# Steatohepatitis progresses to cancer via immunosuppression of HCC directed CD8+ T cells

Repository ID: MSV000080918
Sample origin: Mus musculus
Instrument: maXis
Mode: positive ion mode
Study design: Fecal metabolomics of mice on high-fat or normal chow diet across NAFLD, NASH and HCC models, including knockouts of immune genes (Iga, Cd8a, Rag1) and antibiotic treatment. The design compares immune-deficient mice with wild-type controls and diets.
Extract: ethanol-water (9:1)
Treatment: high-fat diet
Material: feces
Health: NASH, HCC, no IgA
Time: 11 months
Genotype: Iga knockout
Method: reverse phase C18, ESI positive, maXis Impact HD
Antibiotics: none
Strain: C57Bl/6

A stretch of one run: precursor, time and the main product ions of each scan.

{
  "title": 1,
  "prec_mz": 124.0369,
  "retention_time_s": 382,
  "msms": [[80.048,85],[115.963,49],[122.017,40],[124.038,999]]
}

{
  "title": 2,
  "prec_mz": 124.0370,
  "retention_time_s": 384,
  "msms": [[80.049,37],[84.043,37],[119.016,52],[124.038,999]]
}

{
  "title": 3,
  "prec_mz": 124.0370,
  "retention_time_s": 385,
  "msms": [[81.064,32],[90.945,32],[108.954,30],[120.976,27],[124.038,999]]
}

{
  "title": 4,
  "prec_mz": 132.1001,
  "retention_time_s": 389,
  "msms": [[86.093,642],[87.098,184],[132.101,999]]
}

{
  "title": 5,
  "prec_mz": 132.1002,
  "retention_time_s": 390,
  "msms": [[86.094,711],[87.095,41],[90.944,27],[113.961,151],[118.999,41],[121.036,57],[132.101,999]]
}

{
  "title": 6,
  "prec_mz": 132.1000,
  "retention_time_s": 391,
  "msms": [[75.023,60],[86.094,782],[87.102,82],[90.945,55],[112.026,92],[132.099,999]]
}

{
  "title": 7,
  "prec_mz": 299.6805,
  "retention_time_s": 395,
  "msms": [[169.095,82],[196.105,63],[215.114,75],[224.129,146],[229.137,77],[238.143,55],[247.145,424],[256.151,999],[259.153,84],[265.155,427],[268.160,84],[268.264,95],[271.200,57],[274.162,127],[277.176,86],[280.232,126],[282.278,63],[286.170,121]]
}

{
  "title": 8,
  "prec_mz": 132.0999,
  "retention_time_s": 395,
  "msms": [[86.094,817],[87.097,41],[114.054,35],[132.099,999]]
}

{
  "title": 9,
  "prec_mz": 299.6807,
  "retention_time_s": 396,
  "msms": [[159.112,180],[187.110,126],[196.109,91],[215.117,138],[220.133,142],[233.132,137],[238.141,315],[247.146,271],[248.149,93],[256.151,999],[257.157,123],[258.145,96],[265.154,738],[268.159,264],[268.265,118],[274.161,131],[277.167,184],[286.164,88]]
}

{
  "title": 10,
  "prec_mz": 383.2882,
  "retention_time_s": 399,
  "msms": [[85.082,522],[95.087,477],[121.102,641],[155.089,537],[159.117,552],[161.097,507],[161.133,477],[185.133,656],[209.136,566],[233.155,999],[241.193,611],[253.885,581],[267.176,700],[295.244,716],[367.307,462],[377.250,566],[381.244,879],[381.272,552]]
}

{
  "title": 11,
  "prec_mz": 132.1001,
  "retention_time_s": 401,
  "msms": [[84.038,65],[86.094,999],[113.968,57],[132.100,916]]
}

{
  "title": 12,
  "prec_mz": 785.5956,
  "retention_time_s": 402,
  "msms": [[86.093,25],[104.104,76],[184.072,332],[246.155,23],[307.264,29],[318.300,164],[319.303,24],[357.277,262],[358.282,40],[359.284,19],[375.292,64],[450.303,26],[468.217,19],[468.310,999],[469.312,215],[470.310,53],[488.256,19],[783.434,21]]
}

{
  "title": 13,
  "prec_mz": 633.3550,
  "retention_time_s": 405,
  "msms": [[81.072,63],[127.040,67],[130.082,138],[183.067,66],[221.135,75],[279.228,86],[282.274,64],[311.262,69],[318.303,324],[319.301,103],[341.110,70],[353.300,63],[357.278,146],[411.264,85],[433.207,83],[433.770,70],[504.314,105],[633.359,999]]
}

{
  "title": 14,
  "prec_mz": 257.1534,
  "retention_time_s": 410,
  "msms": [[81.067,132],[107.083,110],[109.100,93],[149.129,95],[178.092,126],[197.098,227],[198.111,185],[216.125,284],[217.076,128],[225.132,999],[226.130,98],[233.130,244],[234.139,592],[237.143,476],[243.137,214],[246.146,873],[249.084,96],[255.080,105]]
}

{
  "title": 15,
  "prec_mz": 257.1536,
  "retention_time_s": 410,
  "msms": [[93.067,112],[163.150,104],[170.207,105],[177.084,104],[185.047,116],[197.100,136],[207.122,160],[216.126,328],[224.124,131],[225.078,122],[225.131,999],[233.127,185],[234.136,768],[237.141,223],[243.080,114],[243.143,192],[246.148,612],[255.152,109]]
}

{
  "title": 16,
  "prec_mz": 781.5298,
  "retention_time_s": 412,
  "msms": [[149.131,31],[195.138,29],[215.178,35],[221.152,23],[243.210,42],[247.169,29],[307.263,404],[308.265,68],[337.251,21],[339.268,69],[355.263,46],[357.279,999],[358.282,159],[373.272,41],[375.288,162],[376.290,29],[393.298,23],[767.582,35]]
}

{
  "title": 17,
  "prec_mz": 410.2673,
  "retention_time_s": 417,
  "msms": [[81.064,37],[83.083,61],[95.082,44],[147.109,25],[195.135,25],[238.254,452],[239.253,66],[256.263,148],[329.243,323],[330.249,76],[331.235,58],[336.232,69],[347.260,207],[357.278,34],[375.253,42],[392.222,27],[392.255,32],[410.268,999]]
}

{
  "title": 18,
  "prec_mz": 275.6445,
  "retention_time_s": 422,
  "msms": [[83.083,569],[86.090,260],[99.076,300],[104.105,500],[128.063,410],[139.115,280],[151.072,280],[176.071,270],[221.108,320],[226.150,290],[232.107,300],[232.146,260],[237.214,310],[240.099,999],[241.145,300],[264.150,480],[267.144,979],[274.133,420]]
}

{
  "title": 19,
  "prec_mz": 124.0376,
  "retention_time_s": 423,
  "msms": [[95.086,34],[124.037,999]]
}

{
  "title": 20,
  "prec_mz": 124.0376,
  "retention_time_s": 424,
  "msms": [[79.018,52],[83.058,31],[107.057,41],[116.970,26],[124.037,999]]
}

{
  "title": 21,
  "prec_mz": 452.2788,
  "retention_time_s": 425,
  "msms": [[87.041,168],[149.130,154],[184.070,196],[200.134,159],[209.185,224],[211.112,149],[227.090,149],[305.169,285],[308.255,201],[311.261,999],[320.294,313],[339.281,154],[393.243,191],[415.229,173],[415.285,159],[434.265,672],[442.191,149],[452.280,803]]
}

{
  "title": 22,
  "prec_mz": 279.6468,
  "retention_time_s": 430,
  "msms": [[85.063,94],[86.093,125],[99.079,158],[104.098,202],[118.918,163],[124.997,169],[151.107,97],[172.951,166],[176.128,155],[180.955,310],[181.024,108],[184.072,814],[228.981,122],[239.134,100],[240.099,999],[241.098,194],[253.055,147],[270.146,230]]
}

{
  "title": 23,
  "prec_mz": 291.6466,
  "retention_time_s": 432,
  "msms": [[91.048,177],[104.103,380],[124.999,575],[136.927,186],[139.033,234],[154.945,203],[162.945,168],[169.122,203],[184.072,911],[185.074,274],[198.085,190],[210.967,199],[240.098,999],[241.105,186],[245.053,181],[256.005,208],[278.145,186],[279.151,212]]
}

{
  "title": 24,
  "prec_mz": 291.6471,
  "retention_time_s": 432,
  "msms": [[86.094,166],[95.897,75],[104.105,129],[124.997,329],[133.073,75],[135.009,107],[137.025,84],[137.129,84],[139.032,82],[172.949,95],[184.072,555],[198.969,191],[226.017,109],[230.973,93],[234.108,78],[240.098,999],[270.142,91],[283.142,140]]
}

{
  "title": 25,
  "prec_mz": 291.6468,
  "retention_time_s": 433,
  "msms": [[86.094,334],[97.100,95],[104.104,325],[118.918,103],[124.998,183],[131.006,121],[149.008,115],[154.943,124],[166.061,98],[180.960,281],[184.070,511],[198.972,115],[224.108,157],[228.953,95],[240.100,999],[273.177,133],[281.163,95],[284.155,136]]
}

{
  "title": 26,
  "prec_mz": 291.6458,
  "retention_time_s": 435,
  "msms": [[81.066,105],[86.093,262],[88.035,127],[104.101,217],[124.996,262],[135.117,105],[136.928,225],[145.096,112],[154.937,105],[159.121,135],[162.101,120],[184.071,479],[216.978,123],[217.147,116],[240.096,999],[244.032,127],[245.072,109],[275.198,112]]
}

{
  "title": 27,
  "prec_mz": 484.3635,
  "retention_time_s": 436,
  "msms": [[79.050,26],[85.027,33],[104.105,93],[121.097,24],[124.998,23],[144.099,43],[184.073,242],[277.213,82],[299.253,25],[311.258,86],[312.263,36],[313.260,26],[361.236,46],[379.244,69],[464.309,26],[481.255,24],[482.324,340],[484.364,999]]
}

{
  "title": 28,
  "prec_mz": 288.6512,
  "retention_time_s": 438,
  "msms": [[86.094,288],[91.051,353],[104.109,325],[124.999,288],[154.939,254],[157.011,179],[184.070,721],[185.076,170],[203.065,170],[214.938,207],[215.943,179],[228.977,193],[240.097,999],[241.093,410],[256.002,523],[270.969,269],[274.016,212],[287.148,283]]
}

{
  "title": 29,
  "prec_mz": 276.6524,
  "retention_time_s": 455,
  "msms": [[112.989,255],[118.918,703],[121.102,296],[124.994,336],[133.099,275],[151.032,285],[173.108,377],[178.912,336],[184.074,999],[198.982,326],[199.980,245],[214.934,387],[227.942,275],[228.979,377],[255.998,703],[256.109,245],[259.138,265],[268.154,601]]
}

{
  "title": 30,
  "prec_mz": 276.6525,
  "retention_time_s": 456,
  "msms": [[95.081,841],[104.108,999],[109.052,368],[136.931,710],[148.104,552],[154.941,552],[160.006,605],[177.130,368],[184.071,947],[189.060,434],[192.957,355],[196.929,368],[204.046,434],[228.979,934],[240.090,513],[244.950,500],[256.004,881],[268.140,394]]
}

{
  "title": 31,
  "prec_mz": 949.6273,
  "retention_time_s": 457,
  "msms": [[104.105,33],[184.073,270],[185.075,25],[258.105,13],[478.332,33],[496.340,999],[497.343,240],[498.345,39],[518.319,14]]
}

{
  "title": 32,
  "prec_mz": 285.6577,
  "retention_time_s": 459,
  "msms": [[104.095,150],[112.991,123],[119.009,99],[136.930,255],[154.943,126],[167.043,168],[184.073,630],[216.979,162],[228.979,159],[240.105,141],[244.039,105],[249.139,126],[258.040,162],[268.300,999],[269.306,306],[270.189,105],[276.855,177],[277.157,519]]
}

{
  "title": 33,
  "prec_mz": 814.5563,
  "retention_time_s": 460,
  "msms": [[104.105,77],[146.980,28],[184.072,36],[313.274,50],[459.248,301],[460.250,75],[461.252,20],[496.333,11],[518.321,999],[519.324,217],[520.329,29],[544.337,56],[811.604,12]]
}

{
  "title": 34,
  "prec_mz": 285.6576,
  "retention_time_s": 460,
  "msms": [[83.080,102],[104.103,84],[172.952,92],[180.957,102],[184.073,249],[196.933,69],[198.967,148],[210.963,79],[228.982,94],[240.097,96],[246.986,84],[256.004,155],[257.247,96],[265.132,77],[268.299,999],[269.297,155],[277.077,69],[277.149,268]]
}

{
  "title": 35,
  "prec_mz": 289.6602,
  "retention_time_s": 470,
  "msms": [[79.050,199],[95.084,352],[104.105,566],[109.100,209],[124.998,341],[181.024,484],[184.074,525],[188.921,387],[196.931,408],[214.941,591],[237.996,372],[240.100,617],[241.102,464],[252.954,270],[256.002,999],[256.123,336],[270.971,367],[288.139,240]]
}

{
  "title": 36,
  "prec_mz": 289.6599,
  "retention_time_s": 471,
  "msms": [[97.098,108],[104.104,98],[125.001,196],[145.001,91],[151.148,140],[184.074,425],[188.926,108],[197.931,108],[206.922,89],[226.940,89],[240.048,117],[240.101,999],[241.101,108],[256.001,563],[265.252,142],[268.118,108],[287.172,106],[288.134,123]]
}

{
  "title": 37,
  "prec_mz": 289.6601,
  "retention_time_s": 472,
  "msms": [[95.082,202],[104.103,486],[124.997,294],[135.115,157],[158.025,250],[181.023,175],[184.071,602],[208.925,147],[214.936,171],[224.111,219],[240.100,999],[252.954,322],[256.005,941],[265.258,209],[270.965,212],[274.014,212],[280.136,410],[281.153,168]]
}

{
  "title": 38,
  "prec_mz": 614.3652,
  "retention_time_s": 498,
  "msms": [[86.058,36],[122.057,147],[140.070,182],[158.080,379],[159.081,32],[176.091,149],[220.035,51],[276.059,44],[294.071,55],[341.306,753],[342.309,172],[542.320,71],[560.336,210],[561.336,123],[578.351,86],[596.355,81],[597.375,49],[614.370,999]]
}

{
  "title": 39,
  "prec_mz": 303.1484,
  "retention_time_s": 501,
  "msms": [[81.067,134],[88.036,999],[106.049,170],[123.115,142],[124.995,173],[136.930,595],[154.943,678],[172.952,131],[184.071,304],[190.967,134],[210.966,167],[228.976,474],[240.097,181],[240.125,134],[246.989,371],[291.848,140],[292.145,327],[301.141,307]]
}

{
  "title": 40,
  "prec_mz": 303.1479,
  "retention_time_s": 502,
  "msms": [[88.037,999],[106.048,420],[118.919,188],[136.929,764],[154.941,703],[172.949,428],[192.959,281],[198.963,127],[210.968,493],[228.980,457],[246.991,232],[270.144,171],[283.136,188],[285.241,125],[286.003,112],[292.142,442],[297.993,139],[299.681,171]]
}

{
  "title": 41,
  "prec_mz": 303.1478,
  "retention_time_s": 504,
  "msms": [[88.039,310],[118.920,488],[136.931,999],[154.941,728],[172.952,542],[184.076,138],[190.960,254],[192.958,299],[210.968,621],[228.976,612],[241.983,150],[246.990,175],[270.144,705],[278.870,181],[279.151,880],[288.153,508],[292.142,268],[299.676,124]]
}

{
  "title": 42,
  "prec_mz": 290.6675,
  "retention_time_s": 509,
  "msms": [[81.066,770],[86.091,479],[94.069,624],[112.989,416],[136.937,583],[141.158,687],[163.151,479],[184.066,999],[188.921,562],[218.918,541],[228.982,687],[238.008,541],[240.091,541],[267.962,562],[269.982,479],[271.906,437],[279.147,666],[282.178,541]]
}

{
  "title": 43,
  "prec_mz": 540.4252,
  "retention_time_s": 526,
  "msms": [[81.068,38],[102.085,20],[104.106,27],[123.114,162],[184.072,310],[205.158,18],[283.263,230],[284.267,32],[300.289,32],[313.272,41],[340.192,18],[340.321,716],[341.324,127],[355.320,45],[366.338,47],[367.345,20],[538.388,161],[540.424,999]]
}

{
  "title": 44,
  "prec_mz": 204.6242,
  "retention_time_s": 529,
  "msms": [[93.073,159],[94.067,131],[121.097,103],[123.030,95],[131.000,848],[131.065,79],[131.157,79],[137.132,178],[149.012,222],[149.083,91],[149.128,266],[167.021,432],[184.112,111],[193.118,999],[195.110,131],[202.081,143],[202.102,119],[203.081,103]]
}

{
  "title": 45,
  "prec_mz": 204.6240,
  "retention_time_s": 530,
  "msms": [[79.051,32],[93.067,33],[95.082,45],[99.077,28],[100.988,46],[107.083,52],[123.114,28],[131.000,132],[131.122,23],[149.012,219],[163.150,31],[167.020,169],[184.110,85],[184.945,32],[185.111,29],[193.115,999],[202.126,133],[203.083,31]]
}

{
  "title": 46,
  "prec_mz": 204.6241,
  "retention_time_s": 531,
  "msms": [[81.068,198],[84.085,101],[95.079,219],[97.104,70],[109.102,81],[111.114,91],[121.101,156],[123.119,70],[131.000,557],[135.115,96],[136.115,161],[137.134,75],[149.010,562],[167.021,562],[183.927,81],[184.110,73],[193.117,999],[202.127,193]]
}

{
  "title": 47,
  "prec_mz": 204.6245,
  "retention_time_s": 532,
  "msms": [[81.067,57],[95.070,33],[111.121,25],[118.999,22],[121.097,22],[125.094,22],[131.000,302],[135.115,51],[137.133,22],[149.010,206],[150.023,30],[153.122,21],[167.022,104],[184.111,85],[184.163,22],[193.117,999],[195.114,37],[202.123,160]]
}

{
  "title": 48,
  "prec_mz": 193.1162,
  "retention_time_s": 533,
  "msms": [[95.060,239],[101.092,173],[121.103,215],[131.001,215],[133.865,91],[135.045,330],[135.118,256],[135.158,124],[137.130,215],[146.028,239],[149.008,999],[152.046,256],[164.985,223],[167.003,264],[168.981,149],[181.109,223],[184.106,223],[193.116,850]]
}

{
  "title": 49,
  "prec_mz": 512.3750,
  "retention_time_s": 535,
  "msms": [[104.105,44],[112.028,33],[135.115,30],[184.076,39],[230.134,65],[293.177,43],[294.183,32],[311.189,199],[312.195,55],[329.194,60],[341.306,52],[348.242,999],[348.704,32],[348.743,389],[349.237,63],[350.242,29],[510.372,58],[510.401,89]]
}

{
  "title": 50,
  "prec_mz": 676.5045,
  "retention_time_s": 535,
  "msms": [[230.135,18],[311.188,19],[329.200,18],[348.244,115],[348.745,44],[349.245,17],[351.250,999],[352.255,151],[353.260,15],[512.373,90],[512.876,65],[513.370,19],[513.884,12]]
}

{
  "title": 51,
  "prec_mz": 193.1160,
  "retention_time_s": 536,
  "msms": [[81.070,329],[121.104,261],[131.000,216],[135.007,148],[149.014,556],[151.047,443],[151.092,148],[151.946,329],[155.972,204],[164.983,182],[167.021,534],[170.937,182],[170.966,386],[174.975,295],[176.884,136],[178.967,272],[193.114,999]]
}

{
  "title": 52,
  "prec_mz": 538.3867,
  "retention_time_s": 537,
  "msms": [[86.094,24],[104.104,246],[106.050,35],[124.998,63],[184.072,789],[185.074,49],[258.107,49],[277.212,22],[341.304,24],[355.322,200],[356.328,39],[435.286,31],[520.380,29],[521.384,19],[535.308,49],[535.389,24],[536.411,165],[538.389,999]]
}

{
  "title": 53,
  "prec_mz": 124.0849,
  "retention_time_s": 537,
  "msms": [[84.952,129],[113.958,103],[124.084,999]]
}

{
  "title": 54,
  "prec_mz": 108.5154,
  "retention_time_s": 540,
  "msms": [[82.992,183],[87.001,653],[87.048,134],[95.511,129],[98.509,999]]
}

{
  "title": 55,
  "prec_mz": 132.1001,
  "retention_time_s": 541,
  "msms": [[86.093,819],[87.098,58],[104.046,49],[113.963,51],[121.965,236],[123.961,53],[132.101,999]]
}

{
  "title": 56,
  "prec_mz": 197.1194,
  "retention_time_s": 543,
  "msms": [[79.052,100],[83.078,116],[93.068,243],[97.064,112],[99.077,100],[112.992,197],[116.982,104],[121.098,197],[124.117,100],[130.999,405],[132.009,108],[148.869,147],[149.011,999],[150.019,270],[157.970,120],[167.026,120],[168.028,231],[172.982,108]]
}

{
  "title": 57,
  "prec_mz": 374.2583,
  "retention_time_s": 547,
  "msms": [[81.066,62],[109.099,41],[112.025,35],[121.100,39],[131.000,124],[149.010,93],[167.021,65],[206.126,46],[243.144,55],[245.227,81],[263.237,207],[319.192,40],[337.205,210],[337.274,80],[338.209,51],[355.216,36],[355.288,37],[374.259,999]]
}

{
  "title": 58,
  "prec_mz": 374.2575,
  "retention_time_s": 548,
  "msms": [[81.068,38],[95.083,37],[112.026,97],[123.115,55],[131.000,107],[149.010,33],[175.150,40],[181.162,30],[206.125,101],[243.146,44],[245.229,89],[246.225,34],[263.238,212],[264.237,59],[319.193,41],[337.205,169],[337.272,195],[374.258,999]]
}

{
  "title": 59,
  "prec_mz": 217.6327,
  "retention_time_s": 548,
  "msms": [[95.080,201],[100.988,160],[131.000,714],[131.999,193],[135.114,116],[147.113,104],[149.009,786],[164.979,140],[165.986,100],[167.023,999],[175.151,144],[185.033,205],[185.054,165],[192.117,136],[197.121,915],[197.196,100],[206.124,899],[206.218,112]]
}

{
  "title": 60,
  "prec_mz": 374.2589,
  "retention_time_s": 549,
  "msms": [[81.068,54],[95.082,64],[131.000,138],[149.011,135],[161.131,57],[165.161,41],[175.144,43],[206.122,55],[245.225,257],[246.231,43],[263.237,554],[264.240,101],[319.193,105],[337.205,292],[337.273,226],[338.276,48],[355.281,68],[374.258,999]]
}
